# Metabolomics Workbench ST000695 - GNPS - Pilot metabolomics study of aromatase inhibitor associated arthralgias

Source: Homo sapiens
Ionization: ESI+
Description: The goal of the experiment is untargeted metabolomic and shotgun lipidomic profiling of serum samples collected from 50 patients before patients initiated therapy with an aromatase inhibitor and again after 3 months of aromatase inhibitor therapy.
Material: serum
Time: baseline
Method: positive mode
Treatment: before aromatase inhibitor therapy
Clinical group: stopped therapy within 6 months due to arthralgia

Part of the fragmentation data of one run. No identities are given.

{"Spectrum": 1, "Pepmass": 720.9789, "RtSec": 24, "m_z": [112.8956,114.8941,136.9417,268.8329,270.8318,276.9019,278.8968,292.8791,294.8742,300.9464,316.9182,344.7589,360.7362,368.8118,376.8699,392.8444,426.7629,442.7470,456.8827,458.8781,466.7780,482.7193,524.7334,538.8751,540.7018,540.7164,540.8647,540.8995,546.7848,548.7832,556.8569,622.7104,622.8848,622.9161,638.8643,720.9767], "i": [31,34,29,31,31,21,24,100,100,29,46,24,18,18,25,30,16,31,29,59,26,25,24,18,19,53,20,60,18,16,85,52,45,22,29,44]}

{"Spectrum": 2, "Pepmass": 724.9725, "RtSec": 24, "m_z": [112.8937,114.8934,116.8932,136.9376,218.9379,234.9170,246.7899,270.8347,272.8258,272.8440,292.8770,294.8747,296.8911,302.9427,310.8485,332.8941,444.7210,450.8028,452.8052,486.7370,526.7209,528.8251,528.8536,544.6896,544.7186,568.7191,626.6760,626.7137,626.8215], "i": [13,24,19,26,7,36,8,16,10,4,81,64,17,9,20,100,5,11,5,11,11,43,17,12,61,36,40,6,75]}

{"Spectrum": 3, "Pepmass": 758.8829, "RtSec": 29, "m_z": [136.9396,202.9767,218.9323,218.9435,218.9568,234.9150,284.8009,284.9731,292.8666,300.9432,308.8504,316.9189,316.9348,332.9004,346.9502,382.9517,398.9239,464.7709,480.9281,496.8994,496.9290,562.9152,562.9366,578.9042,578.9305,594.8870,660.8917,726.0840,758.8798], "i": [17,3,8,12,4,17,6,3,2,60,2,54,12,23,4,17,29,4,51,30,17,9,30,66,3,14,55,21,100]}

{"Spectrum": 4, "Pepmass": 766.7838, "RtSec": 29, "m_z": [136.9410,185.0225,218.9417,234.9151,292.8732,292.8831,308.8536,316.9206,324.9011,390.8535,488.8499,570.8255,570.8440,586.8049,594.8737,668.8178], "i": [15,17,23,39,33,5,17,55,52,6,14,57,8,100,43,85]}

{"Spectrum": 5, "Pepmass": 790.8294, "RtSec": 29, "m_z": [136.9389,176.8701,218.9415,234.9167,316.8383,316.9049,316.9220,332.8924,398.9376,414.8993,496.8753,496.9020,512.8536,512.8765,572.8217,594.8624,594.8895,594.9242,610.8483,692.8504,730.7997,741.4139,741.4356,741.9405,790.8234], "i": [19,2,26,50,2,10,58,32,5,32,4,68,14,27,3,45,22,6,100,33,3,9,22,3,93]}

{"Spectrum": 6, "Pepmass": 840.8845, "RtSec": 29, "m_z": [136.9403,218.9422,234.9169,292.8740,300.9471,316.9193,316.9383,324.9142,332.8897,398.9193,414.8997,453.1623,464.9424,480.9326,562.7548,562.9240,562.9427,578.8856,578.9156,660.9112,676.8686,742.8958,758.9018,791.4562,791.4841,840.8878], "i": [6,19,13,13,42,42,16,12,14,17,7,4,40,56,28,12,15,24,22,39,9,61,18,19,9,100]}

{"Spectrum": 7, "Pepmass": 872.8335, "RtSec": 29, "m_z": [316.9208,398.9094,398.9210,414.8877,480.9314,496.8834,496.9038,512.8566,578.8988,594.8651,594.8889,676.8741,692.8236,772.7816,774.7563,774.8427,774.8891,872.8251,872.8424], "i": [49,5,39,58,11,12,17,18,100,29,32,20,14,7,7,36,11,94,38]}

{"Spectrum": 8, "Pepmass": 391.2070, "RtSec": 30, "m_z": [112.8972,136.9393,149.0199,149.0293,167.0460,194.9084,241.1763,292.8724,293.0952,308.8495,309.0009,309.1162,330.9806,354.9673,354.9880,391.2059], "i": [18,7,6,3,1,1,2,26,4,2,4,1,15,3,2,100]}

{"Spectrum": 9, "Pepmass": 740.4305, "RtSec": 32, "m_z": [101.0596,425.1287,425.1456,426.1215,426.1428,453.1726,454.1785,740.4358], "i": [2,7,8,2,11,35,6,100]}

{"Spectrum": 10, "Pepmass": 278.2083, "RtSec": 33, "m_z": [58.0677,79.0573,91.0579,98.9915,121.0658,131.0475,132.0567,135.0799,147.0804,158.0109,158.0724,159.0783,161.0988,173.0969,177.1095,178.1195,187.1145,215.1415,217.9868,218.0238,260.2011,261.1341,261.1611], "i": [65,1,2,2,31,2,6,3,21,4,2,8,1,7,2,1,2,20,1,1,100,2,3]}

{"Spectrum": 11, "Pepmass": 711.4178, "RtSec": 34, "m_z": [325.1318,409.1601,425.1353,426.1414,427.1378,453.1662,453.1906,454.1571,454.1773,455.1729,711.4200], "i": [1,1,14,12,1,16,1,1,1,4,100]}

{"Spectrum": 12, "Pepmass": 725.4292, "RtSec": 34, "m_z": [310.1253,416.1970,425.1341,425.1434,427.1604,437.1887,438.1835,438.2086,453.1659,454.1594,454.1753,455.1623,725.4367], "i": [1,1,3,2,1,8,2,1,49,6,15,2,100]}

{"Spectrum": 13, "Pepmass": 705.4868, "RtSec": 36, "m_z": [101.0938,119.0869,133.0837,147.1002,159.0974,159.1392,173.1499,175.0950,189.1537,203.1623,239.9140,290.1759,291.0830,291.1191,291.1432,291.1697,415.1971,415.2127,416.2141,425.1309,432.2506,437.1866,437.2071,453.1655,454.1730,455.1674,455.1893,467.1833,705.4901], "i": [2,6,2,4,1,2,1,2,3,4,1,3,1,3,3,3,4,8,2,2,3,4,3,100,10,21,4,2,70]}

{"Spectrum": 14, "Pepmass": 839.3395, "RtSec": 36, "m_z": [425.1346,453.1663,839.3375], "i": [25,100,10]}

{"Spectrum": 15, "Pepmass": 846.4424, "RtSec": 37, "m_z": [119.0855,135.0802,281.1376,295.1173,397.1997,415.2097,432.2364,846.4392], "i": [11,3,7,2,2,100,40,16]}

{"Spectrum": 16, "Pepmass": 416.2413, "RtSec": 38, "m_z": [91.0550,107.0842,117.0694,118.0728,119.0856,120.0888,133.0640,135.0796,136.0834,281.1378,282.1410,296.1190,398.2052], "i": [2,2,1,1,100,59,2,5,3,1,2,1,1]}

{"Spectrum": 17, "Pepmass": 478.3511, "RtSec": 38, "m_z": [59.0514,89.0589,101.0940,145.1273,203.1586,469.8215,469.8415,478.3471], "i": [6,10,4,9,5,32,56,100]}

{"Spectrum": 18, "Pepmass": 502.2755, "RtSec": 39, "m_z": [88.0766,91.0618,119.0872,135.0783,167.0861,183.1067,256.1673,281.1434,293.2094,405.3618,413.3369,415.2098,449.3540,485.2426,502.2788], "i": [26,3,19,3,1,1,3,3,1,4,4,36,3,6,100]}

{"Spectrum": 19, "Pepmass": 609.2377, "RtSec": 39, "m_z": [116.9673,134.9804,195.0349,453.1754,609.2368], "i": [7,2,100,2,38]}

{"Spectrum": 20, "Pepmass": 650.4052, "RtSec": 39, "m_z": [89.0569,119.0849,203.1410,219.1728,281.1391,415.2073,432.2356,432.2519,437.2075,453.1582,454.1553,455.1620,456.1649,650.4013], "i": [1,6,2,61,4,27,6,2,1,2,3,3,7,100]}

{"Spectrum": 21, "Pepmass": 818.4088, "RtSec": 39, "m_z": [119.0847,121.0659,135.0815,147.0657,267.1245,281.1005,281.1371,295.1175,369.1608,387.1786,404.2073,415.1652,415.2098,432.2350,432.3183,818.4147], "i": [11,1,3,1,2,2,7,3,1,24,12,1,100,47,2,16]}

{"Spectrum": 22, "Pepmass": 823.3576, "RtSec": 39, "m_z": [145.1196,177.1071,409.1585,409.1969,409.2398,415.2128,437.1930,453.1726,823.3631], "i": [1,2,21,2,2,10,100,26,32]}

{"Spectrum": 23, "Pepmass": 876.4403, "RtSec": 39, "m_z": [117.0702,119.0853,135.0801,194.1155,224.1053,281.1292,281.1473,415.2106,416.2125,417.2155,430.8565,432.2342,437.1971,445.2106,460.2643,461.2700,462.2196,462.2355,462.2758,859.4065,876.4456], "i": [2,8,4,25,2,1,2,68,4,1,1,40,2,100,11,14,1,4,10,7,21]}

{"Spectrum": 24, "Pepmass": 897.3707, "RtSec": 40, "m_z": [453.1659,483.1643,897.3738], "i": [100,67,15]}

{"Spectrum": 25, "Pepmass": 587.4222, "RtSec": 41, "m_z": [89.0610,103.0705,133.0928,147.1021,159.1350,173.1028,177.1086,372.2288,437.1932,453.1673,527.0877,578.9107,587.4261], "i": [2,1,1,3,2,3,4,7,35,21,12,6,100]}

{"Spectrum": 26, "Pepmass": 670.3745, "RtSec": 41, "m_z": [88.0755,119.0820,119.0932,147.0636,151.0524,152.0630,165.0699,167.0847,167.1525,256.1692,259.9951,415.2065,416.2041,432.2342,454.1629], "i": [1,2,1,1,1,2,3,88,1,100,1,16,1,8,4]}

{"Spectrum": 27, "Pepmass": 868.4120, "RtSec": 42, "m_z": [453.1668,454.1711], "i": [100,95]}

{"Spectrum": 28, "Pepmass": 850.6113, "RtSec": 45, "m_z": [119.0859,120.0885,135.0805,145.1225,159.1380,203.1631,281.1366,282.1404,283.1429,415.2101,416.2149,417.2173,418.2198,419.2217,432.2366,433.2410,434.2429,435.2458,436.2492,437.1926,438.1915,453.1650,833.5786,850.6068], "i": [2,2,1,1,1,1,1,1,1,6,13,16,11,5,3,6,8,6,3,2,1,1,2,100]}

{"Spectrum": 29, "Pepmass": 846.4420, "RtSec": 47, "m_z": [119.0856,135.0801,281.1381,295.1169,397.1991,415.2101,432.2368,846.4405], "i": [9,2,6,1,1,100,34,11]}

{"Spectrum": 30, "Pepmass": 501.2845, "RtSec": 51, "m_z": [59.0620,59.0697,86.1038,119.0845,135.0800,430.3442,448.3473,484.3550,484.3723], "i": [50,44,6,15,27,21,19,15,100]}

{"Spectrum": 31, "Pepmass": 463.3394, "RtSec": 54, "m_z": [57.0760,59.0626,89.0544,89.0650,107.0893,115.1137,119.0886,120.0877,120.0990,135.0744,148.1181,159.1429,161.1227,175.1393,177.1157,189.1517,195.0413,203.1638,282.1429,307.2184,313.2539,355.1955,418.2187,418.2312,422.1875,430.0432,446.2103,454.8389,463.3400], "i": [2,46,3,3,4,8,15,9,3,3,3,14,7,7,6,8,4,12,5,2,2,10,12,35,6,9,9,77,100]}

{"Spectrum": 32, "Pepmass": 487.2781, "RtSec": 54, "m_z": [59.0617,119.0833,371.2360,416.3544,427.0076,470.3605,487.2806], "i": [21,2,1,2,5,2,100]}

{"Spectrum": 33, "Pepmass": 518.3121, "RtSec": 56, "m_z": [107.0882,111.0436,119.0868,129.0540,133.0653,135.0798,137.0994,145.0476,147.0650,165.0752,184.0727,205.1562,279.1244,280.1267,281.1360,295.1205,297.1306,331.1236,387.1821,387.2010,415.2100,438.3833,483.3053,501.2855,518.3150], "i": [2,1,33,2,3,12,1,1,3,1,13,1,1,2,9,2,3,3,1,3,100,1,3,52,68]}

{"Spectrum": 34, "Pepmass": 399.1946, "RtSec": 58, "m_z": [83.0518,119.0869,120.0934,129.0700,147.0838,175.0177,199.0808,220.1299,227.0472,235.1475,256.9725,279.0232,283.1083,283.1198,287.0662,299.1588,338.9694,343.1315,343.1815,357.2389,399.1955], "i": [4,22,4,4,2,4,2,4,10,6,4,3,4,2,19,5,4,100,2,3,64]}

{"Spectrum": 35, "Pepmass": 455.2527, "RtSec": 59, "m_z": [59.0637,438.2438,455.2536], "i": [27,2,100]}

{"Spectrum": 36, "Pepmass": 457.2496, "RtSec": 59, "m_z": [59.0634,71.0899,113.1340,119.0861,133.1042,135.0855,161.1343,164.1495,180.9834,198.9885,311.1168,337.2023,337.2184,355.2103,396.9841,404.3159,422.3259,423.2410,440.2382,440.2654,457.2511], "i": [24,1,1,4,4,1,8,1,3,3,3,6,1,3,2,1,3,2,2,12,100]}

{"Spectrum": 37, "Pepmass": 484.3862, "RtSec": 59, "m_z": [59.0521,100.1144,101.0998,119.0802,121.1012,149.1348,159.1399,161.1312,173.1647,217.1848,231.1995,271.2433,273.2567,275.2224,275.2711,279.2248,283.1806,287.2700,290.2757,301.2581,317.2453,333.2749,349.2688,367.2823,371.3274,385.3521,389.3405,395.3261,403.3582,405.3697,409.3075,413.3409,431.3502,449.3622,467.3631,484.3847], "i": [3,6,2,2,2,2,5,3,2,5,3,2,2,7,2,5,2,2,2,2,4,2,2,2,3,3,9,8,41,3,2,21,47,32,66,100]}

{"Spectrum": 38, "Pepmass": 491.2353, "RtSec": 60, "m_z": [59.0641,195.0366,371.2254,387.1935,415.0955,432.2175,474.2745,491.2325], "i": [27,10,4,2,4,2,21,100]}

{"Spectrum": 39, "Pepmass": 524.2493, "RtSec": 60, "m_z": [175.0161,260.9901,331.1316,339.0317,377.0947,387.1940,394.0874,395.0999,433.1526,450.1510,451.1631,507.2239,524.2499], "i": [1,1,12,2,5,8,2,24,8,2,100,8,11]}

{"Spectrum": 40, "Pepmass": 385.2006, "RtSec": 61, "m_z": [59.0639,105.0676,133.0645,144.0232,171.1129,235.1284,251.1305,333.2891,385.1963], "i": [4,5,100,3,3,3,39,12,1]}
